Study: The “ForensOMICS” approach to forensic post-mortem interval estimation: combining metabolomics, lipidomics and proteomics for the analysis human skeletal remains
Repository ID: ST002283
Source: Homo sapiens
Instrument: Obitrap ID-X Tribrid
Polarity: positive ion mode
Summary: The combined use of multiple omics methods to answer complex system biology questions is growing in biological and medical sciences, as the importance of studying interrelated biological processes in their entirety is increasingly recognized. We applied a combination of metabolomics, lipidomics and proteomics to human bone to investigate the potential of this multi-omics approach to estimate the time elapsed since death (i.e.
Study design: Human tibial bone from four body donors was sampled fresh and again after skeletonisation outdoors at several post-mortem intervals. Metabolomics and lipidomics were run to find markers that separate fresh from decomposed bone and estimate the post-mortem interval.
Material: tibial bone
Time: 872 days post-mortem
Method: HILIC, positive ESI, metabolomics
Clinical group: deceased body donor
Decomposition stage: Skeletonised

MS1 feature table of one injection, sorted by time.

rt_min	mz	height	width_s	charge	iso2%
3.17	496.303	8.5e4	6	-	-
3.17	314.170	6.1e4	7	-	-
3.17	317.243	5.9e4	4	-	-
3.19	402.233	4.4e5	6	1	-
3.19	302.134	9.7e4	4	-	-
3.19	292.211	8.5e4	7	-	-
3.21	370.258	5.9e4	17	-	-
3.21	128.070	5.8e4	5	-	-
3.21	369.274	4.9e4	7	-	-
3.22	358.207	4.9e5	5	1	-
3.22	237.159	1.8e5	5	-	-
3.22	340.211	1.8e5	9	1	-
3.22	363.162	1.6e5	5	-	-
3.22	259.201	1.5e5	6	-	-
3.22	341.180	1.2e5	5	-	-
3.22	385.207	1.1e5	7	-	-
3.22	215.175	1.1e5	6	-	-
3.22	518.316	9.7e4	8	2	-
3.22	540.329	7.6e4	6	2	-
3.22	789.611	4.7e4	8	-	-
3.22	288.155	4.6e4	7	-	-
3.22	369.347	4.3e4	4	-	-
3.23	410.170	2.9e5	5	1	-
3.23	336.216	1.2e5	6	1	-
3.23	261.159	8.8e4	5	-	-
3.23	105.036	5.4e4	3	-	-
3.24	270.217	1.2e5	5	-	-
3.24	339.227	9.2e4	5	-	-
3.24	227.211	9.1e4	4	-	-
3.24	297.180	8.4e4	5	-	-
3.24	123.047	8.1e4	3	-	-
3.24	427.230	6.2e4	17	-	-
3.24	245.185	5.2e4	3	-	-
3.24	866.096	5.2e4	8	-	-
3.24	144.101	4.8e4	5	-	-
3.24	251.200	4.4e4	13	-	-
3.24	169.033	4.3e4	2	-	-
3.25	352.231	1.9e5	5	-	-
3.25	128.143	1.1e5	4	-	-
3.25	297.216	9.6e4	12	-	-
3.25	407.189	7.0e4	6	-	-
3.25	282.205	5.3e4	23	-	-
3.25	735.021	4.4e4	4	-	-
3.25	539.717	4.2e4	4	-	-
3.26	211.107	5.7e4	6	-	-
3.26	386.238	5.0e4	10	-	-
3.26	606.368	5.0e4	11	-	-
3.26	584.355	4.9e4	8	-	-
3.27	129.065	2.1e5	5	-	-
3.27	229.154	1.8e5	5	-	-
3.27	201.159	1.2e5	4	-	-
3.27	330.227	7.5e4	5	-	-
3.27	287.232	7.1e4	5	-	-
3.27	228.134	5.9e4	5	-	-
3.27	564.265	5.9e4	5	-	-
3.27	147.076	5.5e4	4	-	-
3.28	250.115	9.9e4	5	-	-
3.28	281.221	8.5e4	6	-	-
3.28	259.176	7.9e4	5	-	-
3.28	449.211	7.0e4	4	-	-
3.29	214.118	3.2e5	5	1	-
3.29	169.097	2.8e5	5	1	-
3.29	297.154	1.9e5	6	-	-
3.29	314.180	1.7e5	6	-	-
3.29	171.112	6.5e4	6	-	-
3.29	252.074	6.4e4	4	-	-
3.29	196.107	4.8e4	3	-	-
3.31	285.216	1.7e5	6	-	-
3.31	338.131	8.8e4	5	-	-
3.31	436.179	6.0e4	4	-	-
3.32	216.195	3.2e5	6	1	-
3.32	211.143	2.7e5	5	1	-
3.32	319.135	2.4e5	6	-	-
3.32	660.984	1.0e5	4	-	-
3.32	319.201	1.0e5	5	-	-
3.32	316.149	8.6e4	5	-	-
3.32	271.201	8.2e4	5	-	-
3.32	178.133	8.2e4	4	-	-
3.32	622.439	8.1e4	10	-	-
3.32	321.153	7.6e4	5	-	-
3.32	169.075	7.6e4	5	-	-
3.32	232.190	5.9e4	8	-	-
3.32	562.342	5.7e4	10	-	-
3.32	342.212	5.7e4	6	-	-
3.32	628.381	5.6e4	6	-	-
3.32	640.401	5.3e4	5	-	-
3.32	495.315	5.1e4	6	-	-
3.32	306.144	5.1e4	3	-	-
3.32	360.274	5.0e4	10	-	-
3.32	315.177	4.9e4	4	-	-
3.32	395.290	4.6e4	5	-	-
3.32	229.190	4.5e4	7	-	-
3.32	484.379	4.4e4	9	-	-
3.32	366.166	4.3e4	4	-	-
3.32	837.088	4.2e4	15	-	-
3.33	157.097	6.8e4	6	-	-
3.33	275.109	3.3e5	6	-	-
3.33	651.454	5.9e4	12	3	-
3.34	343.295	3.4e5	5	1	-
3.34	253.127	1.7e5	6	-	-
